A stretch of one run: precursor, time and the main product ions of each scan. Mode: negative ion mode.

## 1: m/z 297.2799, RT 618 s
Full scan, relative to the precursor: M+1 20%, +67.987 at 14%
mz,intensity
126.903,11
221.066,24
239.077,24
297.278,100

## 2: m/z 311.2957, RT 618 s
mz,intensity
300.698,27
311.295,100

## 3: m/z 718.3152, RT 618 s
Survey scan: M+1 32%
mz,intensity
126.905,86
227.196,22
282.280,19
284.292,21
312.290,100
313.293,35
699.558,14
716.502,22

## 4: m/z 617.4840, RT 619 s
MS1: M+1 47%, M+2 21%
mz,intensity
126.905,30
283.264,31
285.274,15
363.185,100
364.188,31
381.192,11
531.373,76
532.378,35
533.377,15
584.941,11
601.448,72
602.449,30
603.456,16
617.485,35

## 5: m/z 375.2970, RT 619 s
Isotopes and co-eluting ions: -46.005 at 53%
mz,intensity
329.286,100

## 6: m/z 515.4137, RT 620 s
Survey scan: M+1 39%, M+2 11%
mz,intensity
126.904,5
365.162,2
515.414,100

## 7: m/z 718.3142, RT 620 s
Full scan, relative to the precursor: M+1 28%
mz,intensity
126.904,27
221.157,11
253.219,12
312.291,100
313.296,40
314.301,9
391.223,9
670.611,12
701.538,11

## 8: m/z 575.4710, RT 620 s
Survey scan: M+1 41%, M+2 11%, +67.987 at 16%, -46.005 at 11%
mz,intensity
126.903,14
227.203,8
228.203,6
241.217,15
333.206,8
379.360,7
575.470,100

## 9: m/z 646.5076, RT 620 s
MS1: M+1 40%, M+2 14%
mz,intensity
112.987,17
171.141,14
323.828,13
363.184,36
644.503,16
646.508,100

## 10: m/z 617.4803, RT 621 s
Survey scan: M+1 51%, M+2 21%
mz,intensity
126.906,55
269.249,12
283.262,10
284.267,24
347.227,16
363.184,95
364.184,19
531.371,53
532.375,46
601.452,92
602.421,18
602.453,49
603.424,14
617.478,100

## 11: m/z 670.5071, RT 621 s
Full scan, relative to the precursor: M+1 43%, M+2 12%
mz,intensity
126.904,26
145.031,13
374.241,14
448.244,23
533.350,63
534.356,24
593.317,21
611.330,52
670.505,100

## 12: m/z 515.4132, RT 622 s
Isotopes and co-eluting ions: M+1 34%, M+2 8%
mz,intensity
365.284,1
515.412,100

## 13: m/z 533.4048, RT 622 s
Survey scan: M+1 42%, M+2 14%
mz,intensity
473.384,100
474.386,33
475.384,7

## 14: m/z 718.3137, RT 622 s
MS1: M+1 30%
mz,intensity
126.904,12
253.217,10
255.232,12
312.290,100
313.296,22
322.994,7
328.288,16
341.249,10
585.463,8
716.531,7

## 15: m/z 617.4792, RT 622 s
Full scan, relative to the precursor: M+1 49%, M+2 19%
mz,intensity
126.905,16
283.263,19
284.267,10
285.279,7
347.225,12
362.671,13
363.184,49
364.186,17
365.170,7
531.371,100
532.371,25
601.449,61
602.455,25
617.478,79

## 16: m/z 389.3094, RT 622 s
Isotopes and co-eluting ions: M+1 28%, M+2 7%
mz,intensity
329.287,100
331.288,52

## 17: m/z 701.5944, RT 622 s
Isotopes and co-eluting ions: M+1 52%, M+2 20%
mz,intensity
641.572,100
642.575,49
643.576,11

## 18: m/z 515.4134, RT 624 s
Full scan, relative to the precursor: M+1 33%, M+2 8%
mz,intensity
126.904,1
365.160,1
515.412,100

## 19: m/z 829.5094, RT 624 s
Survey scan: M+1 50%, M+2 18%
mz,intensity
126.905,4
255.233,6
275.201,100
276.205,12
281.250,9
511.293,14
512.293,4
785.667,5

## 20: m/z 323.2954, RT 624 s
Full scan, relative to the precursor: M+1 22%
mz,intensity
323.296,100
323.441,5

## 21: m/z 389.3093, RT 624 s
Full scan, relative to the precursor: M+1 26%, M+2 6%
mz,intensity
329.291,100
330.287,32

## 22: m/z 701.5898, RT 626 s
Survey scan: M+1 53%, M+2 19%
mz,intensity
641.572,100
642.574,59
643.573,11

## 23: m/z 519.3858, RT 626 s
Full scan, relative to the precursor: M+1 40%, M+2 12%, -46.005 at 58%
mz,intensity
126.905,5
473.383,100
474.387,42
475.386,11
517.405,5
517.419,4

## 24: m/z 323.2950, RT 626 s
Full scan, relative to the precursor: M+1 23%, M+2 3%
mz,intensity
323.296,100

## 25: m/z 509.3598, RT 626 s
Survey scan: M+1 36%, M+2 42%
mz,intensity
509.247,100

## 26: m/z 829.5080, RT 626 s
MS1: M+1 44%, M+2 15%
mz,intensity
126.905,6
249.184,40
250.190,15
253.093,6
275.201,100
276.206,9
281.249,8
301.216,73
302.220,25
485.278,5
511.288,11
537.305,9
785.667,7
829.510,5

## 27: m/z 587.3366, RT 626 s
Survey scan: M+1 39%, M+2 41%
mz,intensity
112.987,63
126.902,22
241.214,24
255.233,66
256.234,28
283.264,18
533.350,100
534.356,36

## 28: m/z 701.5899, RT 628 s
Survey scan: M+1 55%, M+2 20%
mz,intensity
641.571,100
642.573,46
643.575,12

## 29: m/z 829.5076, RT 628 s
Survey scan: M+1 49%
mz,intensity
126.905,7
249.185,63
250.190,12
253.092,9
275.201,55
276.206,6
281.249,5
301.216,100
302.220,19
511.287,11
537.306,9
538.309,4
769.486,5
785.666,12

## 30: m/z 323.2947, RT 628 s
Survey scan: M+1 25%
mz,intensity
323.295,100

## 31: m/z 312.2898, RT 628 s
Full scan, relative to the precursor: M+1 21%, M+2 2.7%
mz,intensity
126.905,100
312.288,83

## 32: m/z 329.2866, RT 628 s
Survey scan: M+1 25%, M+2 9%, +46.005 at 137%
mz,intensity
131.033,2
236.098,2
283.241,2
283.265,10
284.268,2
311.275,6
312.269,2
313.255,7
329.287,100

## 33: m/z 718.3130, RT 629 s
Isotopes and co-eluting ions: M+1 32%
mz,intensity
126.905,8
282.984,5
312.290,100
313.293,10

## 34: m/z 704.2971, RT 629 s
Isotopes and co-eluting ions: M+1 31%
mz,intensity
126.906,6
641.572,15
642.573,100
643.577,47
644.576,10

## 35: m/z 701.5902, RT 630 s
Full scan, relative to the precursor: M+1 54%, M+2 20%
mz,intensity
641.572,100
642.574,51
643.574,15

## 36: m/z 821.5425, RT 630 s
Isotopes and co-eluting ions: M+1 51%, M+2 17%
mz,intensity
126.904,22
819.527,46
821.542,100

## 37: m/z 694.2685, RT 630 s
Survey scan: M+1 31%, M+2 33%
mz,intensity
126.904,100
227.201,72
363.186,36
365.163,51

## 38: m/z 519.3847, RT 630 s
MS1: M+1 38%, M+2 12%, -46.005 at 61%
mz,intensity
473.385,100
474.351,4
474.386,51
475.390,8

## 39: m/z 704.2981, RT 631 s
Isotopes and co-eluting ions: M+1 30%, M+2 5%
mz,intensity
126.906,12
641.570,22
642.575,100
643.573,43
644.572,14

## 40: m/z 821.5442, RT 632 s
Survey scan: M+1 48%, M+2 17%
mz,intensity
126.904,34
819.530,46
819.566,12
821.544,100

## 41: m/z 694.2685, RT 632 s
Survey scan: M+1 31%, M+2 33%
mz,intensity
126.906,100
227.197,23
255.233,43
259.996,26
487.340,30

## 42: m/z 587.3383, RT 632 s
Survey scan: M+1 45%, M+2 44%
mz,intensity
112.984,100
255.231,63
256.230,15
256.237,18
311.241,13
533.347,96
534.352,48
535.356,32

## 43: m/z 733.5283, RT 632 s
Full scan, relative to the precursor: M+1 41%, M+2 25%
mz,intensity
171.101,7
219.100,8
219.108,8
255.233,100
256.237,9
361.242,7
533.355,4
677.450,5
678.450,4
731.539,8

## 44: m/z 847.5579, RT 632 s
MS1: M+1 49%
mz,intensity
126.905,100
845.378,17
847.555,83

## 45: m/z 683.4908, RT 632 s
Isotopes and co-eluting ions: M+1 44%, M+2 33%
mz,intensity
126.905,100
281.251,26
478.284,13
533.350,28
535.351,14
683.496,58

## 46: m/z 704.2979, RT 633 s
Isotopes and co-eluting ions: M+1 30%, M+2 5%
mz,intensity
641.570,18
642.575,100
643.575,42
644.577,12

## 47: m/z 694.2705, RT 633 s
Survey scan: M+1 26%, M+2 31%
mz,intensity
126.905,100
174.841,80
218.831,62
534.353,46

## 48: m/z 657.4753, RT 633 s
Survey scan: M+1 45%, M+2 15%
mz,intensity
255.232,18
281.243,29
594.317,14
611.312,21
611.336,32
612.329,24
657.482,100

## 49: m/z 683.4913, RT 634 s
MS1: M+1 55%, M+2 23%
mz,intensity
126.905,80
281.246,47
312.279,22
312.290,29
533.351,29
548.361,19
683.489,100

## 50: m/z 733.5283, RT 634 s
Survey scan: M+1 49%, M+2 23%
mz,intensity
126.904,8
219.106,14
255.233,100
256.236,30
284.298,8
328.285,15
329.293,11
361.241,21
362.249,8
436.282,11
483.365,8
678.444,7
731.543,17
733.534,9

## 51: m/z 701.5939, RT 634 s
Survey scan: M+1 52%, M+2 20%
mz,intensity
641.572,100
642.575,41
643.575,13

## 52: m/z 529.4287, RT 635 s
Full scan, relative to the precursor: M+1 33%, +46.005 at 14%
mz,intensity
126.905,7
138.937,6
199.172,6
471.353,6
529.429,100

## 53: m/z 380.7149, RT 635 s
mz,intensity
126.904,100
283.265,16
284.267,5
380.717,13

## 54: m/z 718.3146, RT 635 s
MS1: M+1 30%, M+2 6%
mz,intensity
312.291,100
313.294,18

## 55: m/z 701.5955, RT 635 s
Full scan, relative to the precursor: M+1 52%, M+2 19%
mz,intensity
641.572,100
642.573,50
643.575,11

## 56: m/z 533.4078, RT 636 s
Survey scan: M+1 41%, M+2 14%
mz,intensity
473.385,100
474.388,31
475.386,6

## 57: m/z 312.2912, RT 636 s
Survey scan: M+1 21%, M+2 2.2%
mz,intensity
126.903,100

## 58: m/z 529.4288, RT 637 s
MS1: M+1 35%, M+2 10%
mz,intensity
126.906,11
199.169,7
527.454,7
529.427,100

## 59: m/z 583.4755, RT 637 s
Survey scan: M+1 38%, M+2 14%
mz,intensity
126.906,40
241.213,15
255.233,91
583.472,100

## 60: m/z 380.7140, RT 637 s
mz,intensity
126.905,100
283.267,13
380.715,26

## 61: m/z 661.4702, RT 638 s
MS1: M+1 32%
mz,intensity
255.233,17
322.075,19
363.184,29
531.368,94
532.372,22
601.450,28
617.476,100
618.509,15
661.472,75

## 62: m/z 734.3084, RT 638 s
mz,intensity
126.904,19
171.104,10
255.231,100
256.238,16
268.234,10
282.281,36
284.298,22
310.273,12
328.284,32
361.243,15
435.278,11
521.346,12
678.457,10
732.541,31

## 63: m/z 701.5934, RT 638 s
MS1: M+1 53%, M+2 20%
mz,intensity
641.572,100
642.574,44
643.572,11

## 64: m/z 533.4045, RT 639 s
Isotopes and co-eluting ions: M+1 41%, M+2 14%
mz,intensity
473.384,100
474.387,32
475.383,8

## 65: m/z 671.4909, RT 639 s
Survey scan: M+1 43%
mz,intensity
126.904,8
171.101,6
212.215,6
255.231,9
269.246,14
281.248,32
534.355,19
535.350,11
567.039,6
593.318,14
611.326,20
612.331,19
671.493,100

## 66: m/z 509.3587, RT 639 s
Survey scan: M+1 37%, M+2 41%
mz,intensity
126.904,100
433.262,82

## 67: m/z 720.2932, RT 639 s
mz,intensity
126.906,17
241.220,6
253.216,9
255.226,6
255.235,18
312.290,100
313.294,39
701.534,14

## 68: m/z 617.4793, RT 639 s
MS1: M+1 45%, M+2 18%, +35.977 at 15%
mz,intensity
126.905,8
143.107,12
347.231,8
363.185,100
364.182,25
381.194,9
531.372,74
532.372,42
533.370,10
539.261,8
601.451,79
602.447,31
603.449,9
617.483,76

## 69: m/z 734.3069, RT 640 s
mz,intensity
126.904,14
255.234,100
256.236,19
261.152,5
282.276,11
284.292,14
284.307,6
310.275,7
328.284,47
329.285,5
329.297,5
361.242,14
696.421,5
732.537,10

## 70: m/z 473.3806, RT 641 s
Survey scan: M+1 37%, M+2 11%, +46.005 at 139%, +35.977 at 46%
mz,intensity
219.088,7
309.269,3
387.271,5
388.278,3
457.353,17
473.384,100

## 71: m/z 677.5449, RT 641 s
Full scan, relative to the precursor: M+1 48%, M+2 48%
mz,intensity
126.904,100
617.477,8
631.464,6
675.491,6

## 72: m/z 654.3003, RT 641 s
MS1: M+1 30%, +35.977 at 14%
mz,intensity
112.985,100

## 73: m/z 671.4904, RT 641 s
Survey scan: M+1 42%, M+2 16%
mz,intensity
126.906,7
255.236,14
269.250,13
281.249,37
284.256,8
533.334,6
534.352,10
593.323,13
594.315,10
611.329,32
612.334,13
613.328,15
671.489,100

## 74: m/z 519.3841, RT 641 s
mz,intensity
126.903,6
219.089,5
473.384,100
474.387,49
475.390,5

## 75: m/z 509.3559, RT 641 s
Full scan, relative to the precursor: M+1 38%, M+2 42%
mz,intensity
126.904,100
363.181,35
434.252,51

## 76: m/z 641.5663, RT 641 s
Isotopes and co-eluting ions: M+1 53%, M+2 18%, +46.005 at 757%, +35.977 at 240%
mz,intensity
126.904,9
161.099,40
309.280,11
485.096,8
641.572,100

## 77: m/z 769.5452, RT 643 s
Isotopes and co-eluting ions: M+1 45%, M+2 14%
mz,intensity
126.905,100
769.545,57

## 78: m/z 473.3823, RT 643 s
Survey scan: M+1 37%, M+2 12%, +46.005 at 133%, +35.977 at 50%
mz,intensity
219.086,11
237.097,2
387.274,6
457.354,7
473.384,100

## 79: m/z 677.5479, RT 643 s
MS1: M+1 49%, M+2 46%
mz,intensity
126.905,100

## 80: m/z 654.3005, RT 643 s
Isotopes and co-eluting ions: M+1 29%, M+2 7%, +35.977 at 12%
mz,intensity
112.986,100
118.993,41
126.904,5
162.982,74
280.985,5
312.290,36
313.297,5
323.286,5
353.291,4
499.570,5

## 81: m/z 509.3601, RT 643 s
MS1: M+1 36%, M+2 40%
mz,intensity
225.147,54
363.184,83
433.227,100
433.250,61
433.267,75
449.307,55

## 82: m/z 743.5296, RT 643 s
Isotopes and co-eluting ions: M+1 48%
mz,intensity
126.906,47
152.999,7
255.232,14
280.078,7
497.859,9
709.540,8
743.530,100

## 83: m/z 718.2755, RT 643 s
mz,intensity
126.904,8
171.103,4
258.846,5
269.246,4
282.278,6
312.290,100
313.294,10
671.603,4
716.489,6

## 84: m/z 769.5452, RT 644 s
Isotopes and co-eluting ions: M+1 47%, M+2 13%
mz,intensity
126.905,92
769.544,100

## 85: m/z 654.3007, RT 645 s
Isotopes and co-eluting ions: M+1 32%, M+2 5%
mz,intensity
112.985,27
118.992,53
162.982,100
312.289,32
313.292,9

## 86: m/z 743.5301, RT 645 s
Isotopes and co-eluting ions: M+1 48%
mz,intensity
126.905,44
269.251,8
270.250,6
280.081,9
281.246,7
743.529,100

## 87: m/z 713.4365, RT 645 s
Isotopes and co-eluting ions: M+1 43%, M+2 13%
mz,intensity
101.024,4
126.904,7
299.066,4
311.068,8
375.118,5
649.387,9
653.340,4
669.600,5
711.408,4
711.520,5
711.535,6
713.439,100

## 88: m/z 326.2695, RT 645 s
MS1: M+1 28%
mz,intensity
281.250,100

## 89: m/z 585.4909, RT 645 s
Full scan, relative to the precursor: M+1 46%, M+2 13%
mz,intensity
112.986,25
126.905,22
253.216,13
255.232,31
412.655,13
533.351,72
534.358,15
585.494,100

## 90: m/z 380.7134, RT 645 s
mz,intensity
126.905,100
283.264,9
380.713,13

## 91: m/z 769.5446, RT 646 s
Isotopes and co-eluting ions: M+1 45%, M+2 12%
mz,intensity
126.905,100
255.232,6
769.544,82

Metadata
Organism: Asparagopsis taxiformis
Instrument: Bruker timsTOF
Time: Summer
Sampling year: 2021
Material: gametophyte thalli
Extract: crude extract
Sample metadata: fractiontype: Crude; temp: 29
Data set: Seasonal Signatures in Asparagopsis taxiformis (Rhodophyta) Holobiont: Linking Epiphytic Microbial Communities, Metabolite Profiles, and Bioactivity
